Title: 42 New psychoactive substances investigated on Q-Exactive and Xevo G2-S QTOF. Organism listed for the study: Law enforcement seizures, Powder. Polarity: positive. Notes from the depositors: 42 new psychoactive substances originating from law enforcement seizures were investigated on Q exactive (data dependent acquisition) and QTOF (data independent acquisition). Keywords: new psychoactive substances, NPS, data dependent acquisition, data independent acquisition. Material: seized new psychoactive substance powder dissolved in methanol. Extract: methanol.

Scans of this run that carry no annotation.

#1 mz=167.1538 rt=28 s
++ (10 to 30%)	167.154 102.971
+++ (over 30%)	84.960

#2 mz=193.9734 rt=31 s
+ (up to 10%)	113.964 118.035 102.022 148.029 151.037 68.984 138.068 88.992
++ (10 to 30%)	129.020 100.025 146.030 89.060 86.993 110.009 105.004 82.015
+++ (over 30%)	128.019 130.017

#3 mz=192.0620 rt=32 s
+ (up to 10%)	105.005 86.994 82.015 151.036 118.035
++ (10 to 30%)	146.030 129.022 100.025 130.018 110.010
+++ (over 30%)	128.019

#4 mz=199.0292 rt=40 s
+ (up to 10%)	174.985 135.945 146.963 78.999 158.964
++ (10 to 30%)	100.076 128.952 97.008
+++ (over 30%)	125.003 106.992 158.003 74.097 176.013

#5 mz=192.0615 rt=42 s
+ (up to 10%)	59.050 86.994 105.004 82.014 118.035 151.036
++ (10 to 30%)	146.030 129.022 100.025 110.010 130.019
+++ (over 30%)	128.019

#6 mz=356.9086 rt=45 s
+++ (over 30%)	90.977 220.934 288.922

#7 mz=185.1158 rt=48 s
+ (up to 10%)	125.986 113.964 120.981 149.096 167.107 107.086
++ (10 to 30%)	143.997 102.971
+++ (over 30%)	84.960

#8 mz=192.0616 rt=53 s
+ (up to 10%)	86.994 105.004 82.014 151.036 118.035
++ (10 to 30%)	146.030 129.022 59.050 100.025 110.009 130.018
+++ (over 30%)	128.019

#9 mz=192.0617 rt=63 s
+ (up to 10%)	105.004 86.994 82.014 118.035 151.037
++ (10 to 30%)	146.030 59.050 129.021 100.025 130.017 110.010
+++ (over 30%)	128.019

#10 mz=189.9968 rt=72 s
+ (up to 10%)	82.015 105.005 124.960 86.994 59.050
++ (10 to 30%)	146.030 166.981 110.009 100.025 164.986 149.024
+++ (over 30%)	128.019

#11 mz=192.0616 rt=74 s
+ (up to 10%)	105.005 86.994 82.014 151.037 118.037
++ (10 to 30%)	146.030 59.050 129.022 100.025 110.010 130.018
+++ (over 30%)	128.019

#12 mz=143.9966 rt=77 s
+ (up to 10%)	103.957 120.025 102.971
++ (10 to 30%)	84.960 62.930 79.019 88.024
+++ (over 30%)	121.966

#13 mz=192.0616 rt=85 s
+ (up to 10%)	86.993 105.004 82.014 151.036 166.981
++ (10 to 30%)	146.030 59.050 129.020 100.025 110.009 130.017
+++ (over 30%)	128.019

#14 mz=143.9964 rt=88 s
+ (up to 10%)	103.956 120.024
++ (10 to 30%)	84.960 62.930 79.019 88.024
+++ (over 30%)	121.966

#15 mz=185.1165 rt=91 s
+ (up to 10%)	125.986 113.964 120.981 162.007
++ (10 to 30%)	102.971 143.997
+++ (over 30%)	84.960

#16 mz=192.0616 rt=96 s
+ (up to 10%)	105.005 86.994 118.035 82.015 151.036
++ (10 to 30%)	146.030 59.050 129.022 100.025 130.017 110.009
+++ (over 30%)	128.019

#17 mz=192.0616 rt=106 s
+ (up to 10%)	105.004 86.994 82.015 151.036 147.033 118.035
++ (10 to 30%)	146.030 59.050 129.022 100.025 130.019 110.010
+++ (over 30%)	128.019

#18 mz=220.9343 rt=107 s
+ (up to 10%)	139.965 111.970 149.025 181.087 88.945 84.961 97.871 92.116 62.915
+++ (over 30%)	87.045 90.977

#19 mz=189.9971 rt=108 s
+ (up to 10%)	149.023 86.994 105.005 82.015 118.035 151.036
++ (10 to 30%)	146.030 166.981 164.983 110.010 100.025
+++ (over 30%)	128.019

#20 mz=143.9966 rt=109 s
+ (up to 10%)	79.019 88.024 103.956 120.024 81.071 102.971
++ (10 to 30%)	84.960 62.930
+++ (over 30%)	121.966

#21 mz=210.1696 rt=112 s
+ (up to 10%)	88.954
++ (10 to 30%)	143.997 102.972 125.986
+++ (over 30%)	84.960

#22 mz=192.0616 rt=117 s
+ (up to 10%)	105.004 86.994 151.036 118.037 147.031
++ (10 to 30%)	146.030 59.050 129.022 100.025 110.010 130.018
+++ (over 30%)	128.019

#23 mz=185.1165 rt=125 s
+ (up to 10%)	113.965 107.086
++ (10 to 30%)	143.997 102.971 125.986
+++ (over 30%)	84.960

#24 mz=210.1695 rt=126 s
+ (up to 10%)	120.981
++ (10 to 30%)	143.997 102.971 125.986 88.953
+++ (over 30%)	84.960

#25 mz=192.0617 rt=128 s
+ (up to 10%)	105.004 86.994 82.015 118.035
++ (10 to 30%)	146.030 59.050 129.022 100.025 110.010 130.017
+++ (over 30%)	128.019

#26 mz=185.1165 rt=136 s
+ (up to 10%)	125.986 120.981 113.965 107.086 162.007
++ (10 to 30%)	102.971 143.997
+++ (over 30%)	84.960

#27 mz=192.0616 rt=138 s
+ (up to 10%)	105.004 86.994 82.015 118.035 151.036
++ (10 to 30%)	146.030 59.050 100.025 129.022 110.009 130.018
+++ (over 30%)	128.019

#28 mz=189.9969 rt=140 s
+ (up to 10%)	86.994 105.004 151.036 82.015 59.050
++ (10 to 30%)	146.030 166.981 164.986 110.010 100.025 149.023
+++ (over 30%)	128.019

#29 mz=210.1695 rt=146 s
+ (up to 10%)	88.953 120.981
++ (10 to 30%)	143.997 102.972 125.986
+++ (over 30%)	84.960

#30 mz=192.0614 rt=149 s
+ (up to 10%)	105.004 86.994 82.014 118.035
++ (10 to 30%)	146.030 59.050 129.022 100.025 130.018 110.009
+++ (over 30%)	128.019

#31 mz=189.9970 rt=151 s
+ (up to 10%)	86.994 105.005 118.035
++ (10 to 30%)	166.982 146.032 149.024 100.025 164.983 110.009
+++ (over 30%)	128.019

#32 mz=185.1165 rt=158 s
+ (up to 10%)	125.986 113.964 120.982 107.087 167.107 162.007
++ (10 to 30%)	143.997 102.971
+++ (over 30%)	84.960

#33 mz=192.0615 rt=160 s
+ (up to 10%)	105.004 86.994 82.014 118.035 151.036 147.031
++ (10 to 30%)	146.030 59.050 129.022 100.025 110.009 130.017
+++ (over 30%)	128.019

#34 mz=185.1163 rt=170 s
+ (up to 10%)	113.964 120.982 107.086 167.106
++ (10 to 30%)	102.971 143.997 125.986
+++ (over 30%)	84.960

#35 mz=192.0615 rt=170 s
+ (up to 10%)	105.005 86.994 82.015 151.035 118.035
++ (10 to 30%)	146.030 59.050 129.022 100.025 130.018 110.010
+++ (over 30%)	128.019

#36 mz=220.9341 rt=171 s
+ (up to 10%)	139.965 92.117
++ (10 to 30%)	157.975
+++ (over 30%)	87.045 90.978

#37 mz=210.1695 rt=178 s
+ (up to 10%)	120.981
++ (10 to 30%)	143.997 102.971 125.986 88.953
+++ (over 30%)	84.960

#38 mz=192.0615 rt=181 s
+ (up to 10%)	130.017 86.994 105.004 82.014 118.035 151.036
++ (10 to 30%)	146.030 129.022 59.050 100.025 110.009
+++ (over 30%)	128.019

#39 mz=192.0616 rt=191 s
+ (up to 10%)	105.004 86.993 151.036 82.014 118.035
++ (10 to 30%)	146.030 59.050 129.022 100.025 130.017 110.009
+++ (over 30%)	128.019

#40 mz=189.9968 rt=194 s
+ (up to 10%)	170.118 105.004 86.994 82.015 151.036
++ (10 to 30%)	146.030 166.981 110.009 164.983 100.025 149.023
+++ (over 30%)	128.019

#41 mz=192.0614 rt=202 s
+ (up to 10%)	105.004 86.994 151.036 147.033 82.014 118.035
++ (10 to 30%)	146.030 129.022 59.050 100.025 110.009 130.018
+++ (over 30%)	128.019

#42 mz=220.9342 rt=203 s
+ (up to 10%)	177.102 117.900 198.811 177.991 56.054
++ (10 to 30%)	111.970 157.975 101.061 139.965 92.117
+++ (over 30%)	87.045 90.977

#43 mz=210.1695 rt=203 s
+ (up to 10%)	88.953 120.981 147.990 85.964
++ (10 to 30%)	143.997 102.971 125.986
+++ (over 30%)	84.960

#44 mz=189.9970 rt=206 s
+ (up to 10%)	149.024 105.004 86.994 151.036 82.014
++ (10 to 30%)	146.030 166.981 100.025 164.983 110.009
+++ (over 30%)	128.019

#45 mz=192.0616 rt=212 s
+ (up to 10%)	105.004 86.994 82.015 118.035 151.035
++ (10 to 30%)	146.030 100.025 129.022 59.050 110.010 130.019
+++ (over 30%)	128.019

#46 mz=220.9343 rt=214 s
+ (up to 10%)	84.961 85.052 65.073 51.901
++ (10 to 30%)	139.965 111.970 92.118
+++ (over 30%)	87.045 90.978

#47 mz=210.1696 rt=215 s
+ (up to 10%)	88.953 85.965 120.981
++ (10 to 30%)	143.997 102.971 125.986
+++ (over 30%)	84.960

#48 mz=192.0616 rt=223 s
+ (up to 10%)	105.004 86.994 151.036 82.014 118.035 147.031
++ (10 to 30%)	146.030 129.021 59.050 100.025 110.009 130.017
+++ (over 30%)	128.019

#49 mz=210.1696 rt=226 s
+ (up to 10%)	88.953 120.981 85.965
++ (10 to 30%)	143.997 102.971 125.986
+++ (over 30%)	84.960

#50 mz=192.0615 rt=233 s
+ (up to 10%)	105.003 151.035 86.994 82.014 147.033 118.035
++ (10 to 30%)	146.030 129.022 59.050 100.025 110.009 130.017
+++ (over 30%)	128.019

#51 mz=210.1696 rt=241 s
+ (up to 10%)	88.953 85.964
++ (10 to 30%)	143.997 102.971 125.986
+++ (over 30%)	84.960

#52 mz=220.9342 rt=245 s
+ (up to 10%)	90.973 137.863 139.964
++ (10 to 30%)	111.970
+++ (over 30%)	87.045 90.978

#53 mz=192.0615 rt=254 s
+ (up to 10%)	86.994 105.004 151.035 82.014 118.035
++ (10 to 30%)	146.030 129.020 100.025 59.050 110.009 130.018
+++ (over 30%)	128.019

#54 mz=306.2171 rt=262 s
+ (up to 10%)	263.179 162.092 98.986 71.061 138.987 90.930 62.948 81.928
+++ (over 30%)	306.218 236.168

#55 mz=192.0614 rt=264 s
+ (up to 10%)	105.005 86.994 151.036 118.037 82.015 147.031
++ (10 to 30%)	146.030 129.022 100.025 59.050 110.010 130.018
+++ (over 30%)	128.019

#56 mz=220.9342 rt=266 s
+ (up to 10%)	157.975 84.961 185.863 102.899 149.025 87.995 152.922 99.045 59.050
++ (10 to 30%)	111.969
+++ (over 30%)	87.046 90.977

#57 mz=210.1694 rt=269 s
+ (up to 10%)	120.983
++ (10 to 30%)	143.997 102.971 125.986 88.953
+++ (over 30%)	84.960

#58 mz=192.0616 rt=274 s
+ (up to 10%)	105.004 151.036 86.994 82.014 118.035
++ (10 to 30%)	146.030 100.025 129.022 110.009 59.050 130.018
+++ (over 30%)	128.019

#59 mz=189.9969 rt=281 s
+ (up to 10%)	164.986 149.023 86.994 105.005 151.036 82.014 124.961
++ (10 to 30%)	146.030 166.981 100.025 110.010
+++ (over 30%)	128.019

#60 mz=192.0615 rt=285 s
+ (up to 10%)	86.994 151.035 105.004 82.014 118.035
++ (10 to 30%)	146.030 129.022 100.025 59.050 110.010 130.018
+++ (over 30%)	128.019

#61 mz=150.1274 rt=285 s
+ (up to 10%)	110.010 129.022 73.066 59.050 123.015 121.030 68.983
++ (10 to 30%)	146.030 105.004 86.993 134.062 82.015 118.035
+++ (over 30%)	89.060 128.019 150.128 100.025

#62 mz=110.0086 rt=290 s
++ (10 to 30%)	69.046 81.071
+++ (over 30%)	108.081 67.056

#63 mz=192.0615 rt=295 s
+ (up to 10%)	86.994 105.004 151.036 118.035 82.015 147.031
++ (10 to 30%)	146.030 129.022 100.025 59.050 130.018 110.009
+++ (over 30%)	128.019

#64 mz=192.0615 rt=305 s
+ (up to 10%)	105.004 86.994 151.036 82.014 118.035
++ (10 to 30%)	146.030 100.025 129.022 59.050 110.010 130.019
+++ (over 30%)	128.019

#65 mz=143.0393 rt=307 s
+ (up to 10%)	103.957
++ (10 to 30%)	79.019 88.024 62.930
+++ (over 30%)	121.966

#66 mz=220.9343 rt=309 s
+ (up to 10%)	84.961 78.964 77.952
++ (10 to 30%)	111.970
+++ (over 30%)	87.045 90.978

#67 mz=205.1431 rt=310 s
++ (10 to 30%)	143.997 102.971 125.986
+++ (over 30%)	84.960

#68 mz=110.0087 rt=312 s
+++ (over 30%)	108.082 67.056 69.046 81.071

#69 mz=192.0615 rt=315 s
+ (up to 10%)	86.994 105.004 151.035 82.015 118.037 147.033
++ (10 to 30%)	146.030 129.022 100.025 59.050 110.010 130.018
+++ (over 30%)	128.019

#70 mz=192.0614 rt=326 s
+ (up to 10%)	86.994 151.035 105.004 82.014 118.035
++ (10 to 30%)	146.030 129.022 100.025 59.050 110.010 130.019
+++ (over 30%)	128.019

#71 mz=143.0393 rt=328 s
+ (up to 10%)	103.957 59.061
++ (10 to 30%)	79.019 62.930 88.024
+++ (over 30%)	121.966

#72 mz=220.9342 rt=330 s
+ (up to 10%)	157.975 84.961 101.061 123.049 75.061
++ (10 to 30%)	111.970
+++ (over 30%)	87.045 90.978

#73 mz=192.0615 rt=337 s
+ (up to 10%)	86.994 151.035 105.004 82.014 118.035
++ (10 to 30%)	146.030 100.025 129.022 110.010 130.019 59.050
+++ (over 30%)	128.019

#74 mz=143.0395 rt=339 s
+ (up to 10%)	103.957 59.061
++ (10 to 30%)	62.930 79.019 88.024
+++ (over 30%)	121.966
